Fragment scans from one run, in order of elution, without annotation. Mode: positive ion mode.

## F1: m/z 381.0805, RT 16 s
203.053 100
381.082 56
140.069 10
173.030 5
161.029 4

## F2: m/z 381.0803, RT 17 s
203.053 100
381.081 65
263.063 14
173.030 12
161.030 11
149.060 10
200.091 9
97.029 9
140.069 8
127.040 7
187.048 7
175.046 7
155.017 7
212.077 7
143.018 7
126.053 7
245.055 7
204.055 6
185.033 6
168.067 6
162.037 6
182.068 6

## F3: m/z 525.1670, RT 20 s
365.106 100
255.074 80
145.050 78
347.092 58
336.097 56
509.150 54
263.066 51
127.040 49
163.059 38
97.029 36
91.039 35
264.075 35
317.070 32
281.113 31
272.069 29
337.094 28
204.090 26
305.075 23
283.130 21
353.102 21
183.050 19
215.039 18

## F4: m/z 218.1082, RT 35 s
215.023 100
218.110 91
105.035 62
197.013 55
179.003 43
130.064 41
216.131 33
95.049 31
77.037 26
110.071 24
216.024 23

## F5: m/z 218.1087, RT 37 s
105.034 100
215.023 73
197.014 42
218.109 41
142.121 35
90.057 23
179.004 20

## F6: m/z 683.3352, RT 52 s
467.252 100
437.241 92
307.202 45
277.191 43
449.238 33
335.199 32
305.189 32
438.244 26
468.254 24
196.135 24
317.188 19
366.141 18
194.119 17
289.193 17
365.134 17
230.138 17
338.108 13
278.194 13
354.168 12
450.239 12
337.105 12
683.337 11

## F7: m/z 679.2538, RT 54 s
365.137 100
467.252 51
337.104 41
437.240 37
307.202 24
449.238 24
277.192 22
366.142 22
335.195 20
196.134 13
305.188 13
317.188 12
338.110 11
324.157 11
289.191 9
194.120 9
230.138 8
133.060 8
164.107 7
503.273 7
354.167 7
279.209 6

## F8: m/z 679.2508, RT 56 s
365.136 100
337.105 59
467.252 55
437.241 48
366.141 29
449.240 29
277.192 28
305.187 28
307.203 23
335.199 18
317.188 18
196.134 14
230.141 13
338.108 13
289.191 12
194.118 12
354.167 10
227.176 9
324.159 8
438.248 7
199.183 6
392.191 6

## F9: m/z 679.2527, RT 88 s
365.137 100
337.106 56
366.139 20
338.107 9

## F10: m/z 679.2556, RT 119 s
365.138 100
337.106 48
366.140 21
338.108 11

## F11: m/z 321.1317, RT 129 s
319.139 100
261.134 31
303.143 8
262.138 6

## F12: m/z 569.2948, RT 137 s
323.199 100
324.203 21
164.109 13
371.220 10
353.210 9
196.134 8
245.188 7
277.194 6
210.115 6
389.230 6
230.140 4

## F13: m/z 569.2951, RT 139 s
323.199 100
324.203 20
164.108 12
196.135 11
353.210 10
371.221 10
245.188 8
389.232 7
277.193 6
210.115 6
230.141 5

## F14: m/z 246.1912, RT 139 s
86.097 100
95.050 12
132.103 10
87.101 8

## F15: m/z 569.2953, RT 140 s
323.199 100
324.202 20
196.135 15
371.221 14
164.108 13
353.210 12
245.188 10
389.231 9
230.141 6
277.193 6
210.114 6
533.274 5

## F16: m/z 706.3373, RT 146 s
213.125 100
440.187 41
494.220 22
327.104 22
382.188 20
412.195 20
410.179 19
365.138 17
476.211 17
345.114 14
323.195 13
389.232 13
371.217 10
297.095 10
214.127 10
441.188 9
458.202 9
413.195 9
397.151 9
407.242 8
263.105 7
688.330 7

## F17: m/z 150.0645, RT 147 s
105.035 100
95.051 29
77.040 25
106.040 10

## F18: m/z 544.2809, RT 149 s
213.126 100
337.107 68
332.166 34
219.081 29
191.086 17
268.167 16
214.127 15
233.079 13
245.115 11
338.108 10
155.083 6
116.072 6
240.173 5
333.173 5
250.161 4
86.098 4
185.084 4

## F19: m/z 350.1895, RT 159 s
350.189 100
188.130 84
189.133 48
170.119 42
128.108 32
171.123 27
129.110 17
114.057 7
287.200 6
190.138 6
132.068 4
128.074 4
172.125 3

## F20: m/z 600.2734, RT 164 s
213.125 100
283.117 29
360.161 17
277.087 14
183.078 13
275.072 11
249.092 11
214.129 10
357.185 9
283.152 8
116.072 7
247.077 7
337.107 7
362.174 5
284.123 4

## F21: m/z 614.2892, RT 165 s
213.125 100
374.178 27
289.087 22
337.105 12
214.128 11
245.098 8
402.171 8
261.093 8
217.102 8
375.183 7
330.188 6
116.072 6
358.182 5
209.096 5
273.090 5
181.100 5
197.094 4
291.101 4

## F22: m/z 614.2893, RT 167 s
213.125 100
289.086 23
374.178 20
337.109 16
214.128 11
261.091 11
116.071 10
245.097 10
217.103 9
291.103 9
330.188 6
402.174 6
375.180 5
358.183 5
263.105 5
209.094 4
376.184 4
266.190 4

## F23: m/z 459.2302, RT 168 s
139.088 100
203.087 77
208.030 66
316.172 58
231.082 51
182.051 48
327.089 22
252.173 20
204.088 10
111.092 9
167.083 9
140.091 8
317.173 8
209.033 7
116.071 6
183.052 6
232.085 6
344.167 5
160.045 5
139.053 5
253.177 4
328.092 4

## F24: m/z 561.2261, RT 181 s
387.136 100
249.067 85
231.056 41
388.139 17
213.046 8
337.110 8
250.071 7
267.099 6
405.149 6
241.194 5

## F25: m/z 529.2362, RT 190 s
219.078 100
304.167 84
274.125 80
302.118 60
526.273 55
213.125 49
387.207 45
237.089 40
283.078 35
191.085 32
305.173 26
238.121 24
275.115 23
447.222 20
209.094 19
139.088 19
167.085 19
332.166 18
220.084 18
415.204 18
322.178 16
527.274 16

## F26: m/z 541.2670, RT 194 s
539.272 100
541.267 51
213.126 7
181.052 5
481.266 5

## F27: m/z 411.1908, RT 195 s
262.085 100
221.058 49
234.090 37
263.085 17
151.052 16
280.095 11
198.114 10
220.075 8
217.062 8
175.053 6
222.060 6
235.092 6
191.047 5
123.056 5
189.067 5
84.046 4

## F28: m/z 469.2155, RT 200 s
177.068 100
149.072 22
262.158 20
229.157 14
116.072 13
178.071 12
290.154 10
121.077 6
267.159 5

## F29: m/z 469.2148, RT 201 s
177.068 100
149.073 26
116.072 21
262.157 15
267.159 15
229.156 14
178.071 9
227.089 8
467.233 7
121.076 6
213.128 6
290.155 6
199.091 5
151.087 5
171.095 4

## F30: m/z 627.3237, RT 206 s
627.325 100
624.038 11
213.126 9
365.140 7
285.134 4
569.317 3
283.078 3
219.077 3
304.170 2
625.044 2
368.168 2
214.127 1
396.164 1
570.326 1
367.175 1
366.141 1
367.211 1
365.192 1
542.015 1
623.031 1
332.165 1
363.138 1

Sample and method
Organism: Homo sapiens
Instrument: maXis
Preparation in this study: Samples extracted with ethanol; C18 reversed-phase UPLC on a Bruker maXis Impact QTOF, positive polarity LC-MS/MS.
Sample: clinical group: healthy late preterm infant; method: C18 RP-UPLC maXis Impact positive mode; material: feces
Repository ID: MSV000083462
